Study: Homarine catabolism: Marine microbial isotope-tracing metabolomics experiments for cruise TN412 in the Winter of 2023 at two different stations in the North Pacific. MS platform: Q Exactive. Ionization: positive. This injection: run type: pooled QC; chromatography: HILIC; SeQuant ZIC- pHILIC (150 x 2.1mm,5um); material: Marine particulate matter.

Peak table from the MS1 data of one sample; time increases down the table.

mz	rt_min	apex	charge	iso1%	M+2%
95.019	0.07	3.3e4	-	-	-
93.022	0.09	2.3e5	-	-	-
72.045	0.09	1.2e5	-	-	-
125.096	0.09	1.1e5	-	-	-
127.075	0.09	9.7e4	-	-	-
69.045	0.09	7.2e4	-	-	-
210.058	0.11	2.2e5	-	-	-
84.045	0.11	1.9e5	-	-	-
129.091	0.11	1.6e5	-	-	-
228.069	0.11	1.6e5	-	-	-
136.971	0.11	1.5e5	-	-	-
136.022	0.11	1.3e5	-	-	-
71.061	0.11	9.0e4	-	-	-
236.074	0.11	7.7e4	-	-	-
199.169	0.11	7.7e4	-	-	-
215.164	0.11	6.6e4	-	-	-
73.040	0.11	5.4e4	-	-	-
103.051	0.11	5.2e4	-	-	-
118.086	0.11	5.1e4	-	-	-
160.097	0.11	5.0e4	-	-	-
181.122	0.11	4.1e4	-	-	-
354.993	0.11	3.5e4	-	-	-
122.060	0.11	3.3e4	-	-	-
94.066	0.12	2.1e5	-	-	-
89.035	0.12	1.8e5	-	-	-
80.050	0.12	1.5e5	-	-	-
131.082	0.12	1.4e5	-	-	-
109.076	0.12	1.2e5	-	-	-
90.056	0.12	1.1e5	-	-	-
68.050	0.12	1.1e5	-	-	-
89.071	0.12	1.0e5	-	-	-
103.087	0.12	5.6e4	-	-	-
84.081	0.12	4.9e4	-	-	-
110.072	0.12	4.6e4	-	-	-
60.082	0.12	3.6e4	-	-	-
423.156	0.14	2.3e5	-	-	-
89.108	0.14	1.5e5	-	-	-
280.859	0.14	7.7e4	-	-	-
66.035	0.14	6.2e4	-	-	-
112.896	0.14	3.6e4	-	-	-
